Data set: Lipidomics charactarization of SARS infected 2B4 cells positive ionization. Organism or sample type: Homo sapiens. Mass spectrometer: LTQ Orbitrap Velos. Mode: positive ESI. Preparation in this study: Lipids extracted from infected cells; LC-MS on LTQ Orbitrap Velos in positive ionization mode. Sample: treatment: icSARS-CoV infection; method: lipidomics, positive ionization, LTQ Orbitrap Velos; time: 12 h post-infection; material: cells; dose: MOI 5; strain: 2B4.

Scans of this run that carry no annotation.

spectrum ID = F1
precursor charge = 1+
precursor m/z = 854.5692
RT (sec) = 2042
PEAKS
183.980		667,
580.540		33,
655.578		999,
669.666		81,
794.451		223,
795.542		152,
835.600		30,
836.634		210,
837.626		45,
854.569		33
//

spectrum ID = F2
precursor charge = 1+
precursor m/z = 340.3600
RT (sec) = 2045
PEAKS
95.055		56,
97.089		42,
109.063		50,
121.061		43,
135.077		66,
149.163		49,
241.187		42,
247.284		106,
265.236		219,
266.212		62,
269.238		44,
283.232		66,
284.157		110,
304.291		540,
305.305		116,
321.343		46,
322.307		999,
323.305		267
//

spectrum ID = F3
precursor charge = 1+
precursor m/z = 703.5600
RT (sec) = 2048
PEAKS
184.023		999,
185.018		140,
186.076		58,
685.570		217
//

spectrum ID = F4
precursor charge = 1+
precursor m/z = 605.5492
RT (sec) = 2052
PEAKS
135.033		37,
137.078		24,
149.065		31,
151.085		27,
153.081		19,
165.088		28,
247.189		104,
249.172		29,
265.203		493,
266.253		22,
267.215		205,
321.225		102,
323.274		23,
341.335		50,
531.512		96,
549.356		125,
587.536		21,
605.556		999
//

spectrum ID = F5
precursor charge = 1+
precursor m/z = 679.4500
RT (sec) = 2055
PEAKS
184.037		427,
185.028		123,
186.088		42,
567.322		148,
595.381		68,
605.454		46,
607.481		37,
623.383		999,
624.039		31,
661.459		513
//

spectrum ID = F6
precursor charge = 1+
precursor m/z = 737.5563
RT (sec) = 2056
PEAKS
184.010		638,
185.025		99,
263.227		157,
475.299		62,
482.394		181,
483.414		229,
526.398		96,
552.635		95,
595.515		101,
596.481		999,
601.487		85,
639.572		90,
661.539		255,
664.459		68,
678.518		59,
681.478		267,
719.508		245,
720.574		116
//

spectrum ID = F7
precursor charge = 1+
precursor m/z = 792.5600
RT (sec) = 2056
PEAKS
184.017		260,
605.576		153,
606.584		169,
607.572		999,
608.254		31,
651.527		46,
774.554		54
//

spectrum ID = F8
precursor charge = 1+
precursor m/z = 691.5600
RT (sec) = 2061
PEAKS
183.996		999,
184.993		337,
185.997		145,
673.561		194
//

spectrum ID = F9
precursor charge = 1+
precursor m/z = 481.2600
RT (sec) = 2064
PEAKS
287.104		39,
368.145		43,
369.173		91,
424.293		155,
425.261		423,
445.289		999,
446.316		34,
463.366		66,
464.339		31
//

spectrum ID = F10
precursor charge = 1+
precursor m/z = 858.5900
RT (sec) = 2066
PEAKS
183.995		999,
184.978		191,
185.992		46,
282.959		43,
673.508		127,
771.596		64,
840.644		49
//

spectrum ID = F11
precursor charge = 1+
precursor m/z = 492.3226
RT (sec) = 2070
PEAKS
418.389		33,
435.348		83,
436.298		294,
437.236		36,
474.419		429,
475.324		999,
483.775		39
//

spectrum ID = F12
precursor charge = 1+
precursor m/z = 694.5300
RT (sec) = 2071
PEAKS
184.014		999,
185.014		313,
186.019		148,
336.207		127,
359.231		42,
570.545		58,
638.404		110,
676.496		62
//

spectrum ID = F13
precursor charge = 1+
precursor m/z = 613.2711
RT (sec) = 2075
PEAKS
239.160		469,
269.254		44,
327.239		214,
339.979		189,
488.413		48,
489.594		34,
501.272		47,
556.380		41,
557.330		449,
594.715		96,
595.599		220,
596.260		999
//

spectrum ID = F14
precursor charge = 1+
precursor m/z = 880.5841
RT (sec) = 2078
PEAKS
184.013		999,
283.080		67,
556.585		793,
570.360		48,
579.609		54,
605.583		80,
621.648		175,
681.659		143,
695.555		119,
697.548		156,
718.592		112,
762.677		51,
793.604		281,
794.552		89,
820.545		116,
821.527		885,
862.510		292,
863.474		82
//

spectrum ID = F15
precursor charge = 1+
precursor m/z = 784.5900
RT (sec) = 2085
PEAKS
184.015		999,
184.992		32,
464.339		45,
482.374		68,
599.538		81,
643.552		233,
723.490		30,
725.510		85,
741.468		32,
766.604		194,
767.620		30
//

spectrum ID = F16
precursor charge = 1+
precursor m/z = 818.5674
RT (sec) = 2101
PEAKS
184.014		999,
523.402		36,
619.595		43,
633.611		582,
759.445		144,
800.615		40
//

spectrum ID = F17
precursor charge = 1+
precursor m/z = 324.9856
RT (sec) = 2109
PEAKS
95.130		80,
185.131		93,
211.179		190,
213.202		139,
253.214		90,
255.231		135,
265.220		66,
268.246		92,
269.202		835,
279.188		86,
281.058		139,
283.332		358,
289.271		138,
290.265		77,
306.317		444,
307.200		999,
308.210		287,
310.087		138
//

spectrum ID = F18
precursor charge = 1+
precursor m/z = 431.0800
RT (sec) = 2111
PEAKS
340.994		180,
342.000		182,
342.998		999,
360.958		65
//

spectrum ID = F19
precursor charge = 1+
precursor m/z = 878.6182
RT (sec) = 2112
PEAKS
536.481		300,
554.491		47,
577.584		51,
579.592		74,
605.586		58,
695.562		82,
819.582		361,
820.510		37,
860.613		999,
861.542		44
//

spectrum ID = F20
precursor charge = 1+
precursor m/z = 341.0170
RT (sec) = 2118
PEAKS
95.092		35,
266.329		47,
267.264		59,
284.191		36,
285.254		124,
305.321		46,
323.305		124,
324.989		999,
325.983		42
//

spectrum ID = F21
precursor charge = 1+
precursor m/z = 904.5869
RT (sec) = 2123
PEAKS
253.196		52,
308.063		127,
309.300		48,
603.661		150,
604.799		99,
605.683		332,
666.727		54,
705.581		52,
721.513		240,
803.627		58,
817.489		82,
819.710		141,
845.602		999,
868.739		85,
886.575		432,
887.751		464,
893.703		51,
904.577		729
//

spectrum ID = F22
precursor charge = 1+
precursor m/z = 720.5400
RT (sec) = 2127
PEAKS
184.024		999,
185.017		259,
186.010		98,
336.192		77,
359.237		63,
362.218		213,
385.255		33,
702.548		91
//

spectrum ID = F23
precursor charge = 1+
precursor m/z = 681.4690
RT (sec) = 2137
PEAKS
199.060		41,
251.130		51,
259.087		66,
277.106		44,
279.116		34,
393.262		53,
501.524		72,
543.395		332,
545.396		216,
557.451		200,
561.411		550,
569.361		37,
597.412		74,
607.425		88,
624.468		58,
625.418		485,
663.482		999,
664.420		42
//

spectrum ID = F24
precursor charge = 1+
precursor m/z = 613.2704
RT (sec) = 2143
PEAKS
239.171		261,
269.232		33,
327.247		196,
339.997		117,
501.313		97,
556.304		57,
557.378		999,
594.659		57,
595.619		220,
596.260		556
//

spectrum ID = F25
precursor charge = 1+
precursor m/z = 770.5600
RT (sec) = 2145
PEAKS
184.004		999,
185.001		292,
185.976		103,
386.334		32,
629.506		92,
646.541		131,
711.652		30,
752.508		62,
753.530		33
//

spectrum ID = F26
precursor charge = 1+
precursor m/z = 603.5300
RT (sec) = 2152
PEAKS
135.037		85,
149.053		81,
163.074		78,
165.114		57,
245.132		82,
247.169		149,
263.190		226,
265.176		999,
266.163		94,
267.211		172,
319.208		290,
321.235		249,
339.220		95,
341.288		621,
529.486		279,
547.370		206,
585.450		258,
586.314		151
//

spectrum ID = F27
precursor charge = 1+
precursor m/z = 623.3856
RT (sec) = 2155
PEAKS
455.197		137,
511.260		999,
567.323		404,
623.385		56
//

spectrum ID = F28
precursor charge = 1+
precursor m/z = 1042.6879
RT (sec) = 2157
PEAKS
538.612		218,
556.540		999,
718.607		269,
880.748		275,
982.093		41,
1024.607		111,
1025.541		32
//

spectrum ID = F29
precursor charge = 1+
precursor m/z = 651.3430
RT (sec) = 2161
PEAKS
183.988		102,
193.066		36,
277.206		70,
295.236		707,
321.938		367,
341.257		106,
357.002		55,
403.180		33,
459.291		31,
539.271		66,
594.349		53,
595.330		999,
632.564		46,
633.664		147,
634.308		767
//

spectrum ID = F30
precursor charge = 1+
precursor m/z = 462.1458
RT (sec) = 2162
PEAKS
91.032		170,
113.903		195,
182.230		164,
232.907		185,
291.087		150,
341.017		448,
359.027		999,
442.543		188
//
